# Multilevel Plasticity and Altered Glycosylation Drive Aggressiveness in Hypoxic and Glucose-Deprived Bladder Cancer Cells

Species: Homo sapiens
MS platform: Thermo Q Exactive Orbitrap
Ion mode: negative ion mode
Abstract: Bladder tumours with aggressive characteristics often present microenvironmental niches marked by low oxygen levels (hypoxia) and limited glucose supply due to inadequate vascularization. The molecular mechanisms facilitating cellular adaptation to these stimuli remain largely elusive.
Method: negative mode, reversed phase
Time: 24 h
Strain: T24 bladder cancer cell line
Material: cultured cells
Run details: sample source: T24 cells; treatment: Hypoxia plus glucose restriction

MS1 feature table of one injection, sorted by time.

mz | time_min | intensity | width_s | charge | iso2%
186.8733 | 5.61 | 7.8e4 | 28 | - | -
283.8760 | 5.61 | 7.6e4 | 87 | - | -
318.9071 | 5.61 | 7.3e4 | 62 | - | -
284.9187 | 5.61 | 7.1e4 | 9 | - | -
172.1420 | 5.61 | 5.9e4 | 17 | - | -
220.8963 | 5.63 | 3.1e5 | 191 | - | -
197.0203 | 5.63 | 1.6e5 | 9 | - | -
314.8185 | 5.63 | 1.5e5 | 50 | - | -
276.8974 | 5.63 | 9.5e4 | 91 | - | -
279.8626 | 5.63 | 7.0e4 | 12 | - | -
187.8722 | 5.63 | 7.0e4 | 7 | - | -
255.1609 | 5.65 | 1.4e5 | 9 | - | -
318.7992 | 5.65 | 9.2e4 | 39 | - | -
242.9159 | 5.65 | 7.0e4 | 58 | - | -
362.8747 | 5.65 | 7.0e4 | 26 | - | -
464.8231 | 5.65 | 6.7e4 | 25 | - | -
326.9043 | 5.65 | 6.2e4 | 9 | - | -
136.9317 | 5.67 | 1.7e5 | 387 | - | -
449.8489 | 5.67 | 1.0e5 | 59 | - | -
296.8311 | 5.67 | 7.8e4 | 16 | - | -
324.8799 | 5.67 | 7.7e4 | 41 | - | -
101.9239 | 5.67 | 7.3e4 | 13 | - | -
159.0658 | 5.67 | 7.1e4 | 17 | - | -
164.8739 | 5.67 | 5.8e4 | 14 | - | -
295.1559 | 5.70 | 2.7e5 | 5 | - | -
94.9940 | 5.70 | 1.6e5 | 5 | - | -
212.9162 | 5.70 | 1.3e5 | 71 | - | -
438.8579 | 5.70 | 9.7e4 | 93 | - | -
308.8861 | 5.70 | 9.1e4 | 66 | - | -
277.9156 | 5.70 | 9.0e4 | 66 | - | -
245.9508 | 5.70 | 7.3e4 | 21 | - | -
389.8927 | 5.70 | 7.2e4 | 13 | - | -
186.8560 | 5.70 | 5.9e4 | 30 | - | -
538.7480 | 5.70 | 5.9e4 | 7 | - | -
357.8271 | 5.72 | 1.0e5 | 67 | - | -
306.8602 | 5.72 | 7.5e4 | 20 | - | -
328.8368 | 5.72 | 6.1e4 | 26 | - | -
97.0108 | 5.74 | 1.7e5 | 467 | - | -
322.9176 | 5.74 | 8.6e4 | 63 | - | -
518.8332 | 5.74 | 7.7e4 | 13 | - | -
187.7924 | 5.74 | 5.0e4 | 10 | - | -
438.8229 | 5.76 | 7.7e4 | 42 | - | -
190.9192 | 5.76 | 5.0e4 | 5 | - | -
183.9138 | 5.78 | 2.0e5 | 401 | - | -
215.1654 | 5.78 | 1.5e5 | 11 | - | -
329.8455 | 5.78 | 8.5e4 | 62 | - | -
129.0185 | 5.78 | 6.4e4 | 9 | - | -
299.8359 | 5.78 | 5.8e4 | 17 | - | -
123.0079 | 5.78 | 5.3e4 | 11 | - | -
251.1659 | 5.80 | 2.7e5 | 7 | - | -
154.9468 | 5.80 | 1.0e5 | 382 | - | -
103.0391 | 5.80 | 7.6e4 | 245 | - | -
193.9108 | 5.80 | 7.0e4 | 11 | - | -
392.8506 | 5.80 | 6.2e4 | 24 | - | -
99.0078 | 5.80 | 5.9e4 | 9 | - | -
211.9083 | 5.80 | 5.1e4 | 10 | - | -
273.0666 | 5.83 | 3.7e5 | 7 | - | -
289.0389 | 5.83 | 3.4e5 | 8 | - | -
418.9971 | 5.83 | 1.8e5 | 7 | - | -
225.1498 | 5.83 | 8.6e4 | 5 | - | -
337.8926 | 5.83 | 8.3e4 | 80 | - | -
373.0977 | 5.83 | 7.3e4 | 9 | - | -
371.8704 | 5.83 | 6.1e4 | 39 | - | -
235.9728 | 5.87 | 8.0e4 | 30 | - | -
316.8702 | 5.87 | 6.2e4 | 20 | - | -
159.8863 | 5.89 | 2.4e5 | 120 | - | -
187.8691 | 5.89 | 8.3e4 | 9 | - | -
175.8733 | 5.89 | 7.9e4 | 80 | - | -
214.8898 | 5.91 | 9.7e4 | 33 | - | -
128.9588 | 5.91 | 9.6e4 | 246 | - | -
176.9060 | 5.91 | 6.8e4 | 68 | - | -
190.9354 | 5.91 | 6.6e4 | 12 | - | -
201.1132 | 5.91 | 6.1e4 | 5 | - | -
183.0044 | 5.91 | 6.0e4 | 13 | - | -
241.1450 | 5.94 | 3.3e5 | 12 | - | -
279.1608 | 5.94 | 1.0e5 | 8 | - | -
455.7925 | 5.94 | 5.9e4 | 8 | - | -
309.1717 | 5.96 | 1.5e5 | 17 | - | -
310.9031 | 5.96 | 7.4e4 | 93 | - | -
180.0664 | 5.96 | 6.9e4 | 11 | - | -
313.2143 | 5.98 | 2.9e5 | 5 | - | -
305.9275 | 5.98 | 2.2e5 | 254 | - | -
387.8600 | 5.98 | 1.2e5 | 108 | - | -
227.2019 | 5.98 | 6.1e4 | 26 | - | -
201.1496 | 6.00 | 9.7e4 | 20 | - | -
144.9228 | 6.00 | 6.1e4 | 12 | - | -
180.8618 | 6.00 | 5.6e4 | 17 | - | -
199.1339 | 6.02 | 1.6e5 | 11 | - | -
159.0657 | 6.02 | 8.0e4 | 12 | - | -
326.9045 | 6.02 | 6.2e4 | 43 | - | -
175.0175 | 6.02 | 6.0e4 | 46 | - | -
256.8389 | 6.02 | 6.0e4 | 24 | - | -
176.9613 | 6.05 | 1.9e5 | 16 | - | -
290.8943 | 6.05 | 1.4e5 | 301 | - | -
257.1765 | 6.05 | 1.3e5 | 7 | - | -
292.8915 | 6.05 | 1.3e5 | 106 | - | -
156.8949 | 6.05 | 1.0e5 | 193 | - | -
187.8687 | 6.05 | 9.9e4 | 25 | - | -
454.8223 | 6.05 | 9.1e4 | 87 | - | -
178.9234 | 6.05 | 5.9e4 | 25 | - | -
